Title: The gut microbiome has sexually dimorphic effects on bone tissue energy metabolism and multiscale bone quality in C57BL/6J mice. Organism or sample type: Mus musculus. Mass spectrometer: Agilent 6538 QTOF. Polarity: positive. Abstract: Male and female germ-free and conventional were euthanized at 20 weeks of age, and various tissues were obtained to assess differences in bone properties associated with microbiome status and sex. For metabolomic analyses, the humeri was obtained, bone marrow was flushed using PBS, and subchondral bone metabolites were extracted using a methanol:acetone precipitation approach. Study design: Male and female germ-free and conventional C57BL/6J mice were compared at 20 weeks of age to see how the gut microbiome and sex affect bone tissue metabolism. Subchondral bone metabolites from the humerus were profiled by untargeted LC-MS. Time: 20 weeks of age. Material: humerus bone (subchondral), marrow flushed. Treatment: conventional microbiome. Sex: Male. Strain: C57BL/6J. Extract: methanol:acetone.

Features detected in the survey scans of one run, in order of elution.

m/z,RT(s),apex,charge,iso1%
231.905,500,4.2e3,-,-
115.956,501,5.1e3,-,-
113.935,501,4.4e3,-,-
130.998,501,1.6e3,-,-
122.141,501,1.2e3,-,-
172.856,503,1.8e3,-,-
256.902,504,2.1e3,-,-
120.968,505,5.2e3,-,-
527.951,505,4.7e3,3,102
217.103,505,3.6e3,-,-
201.883,505,2.8e3,-,-
139.104,505,2.8e3,-,-
124.163,505,2.2e3,-,-
184.883,505,1.9e3,-,-
124.198,505,1.4e3,-,-
136.057,507,4.4e3,-,-
220.860,507,2.7e3,-,-
139.117,507,2.7e3,-,-
116.102,507,1.6e3,-,-
220.932,507,1.4e3,-,-
193.928,507,1.3e3,-,-
112.954,508,8.4e3,-,-
232.886,508,1.8e3,-,-
102.088,508,1.7e3,-,-
113.939,510,4.8e3,-,-
214.136,510,4.0e3,-,-
305.154,510,2.1e3,-,-
116.951,510,1.7e3,-,-
110.970,510,1.3e3,-,-
158.946,511,2.0e3,-,-
124.160,511,2.0e3,-,-
120.964,512,6.4e3,-,-
117.957,512,2.0e3,-,-
116.970,512,1.7e3,-,-
121.964,514,1.5e3,-,-
112.939,514,1.4e3,-,-
318.871,514,1.3e3,-,-
139.121,515,2.3e3,-,-
184.878,515,1.7e3,-,-
108.957,516,5.5e3,-,-
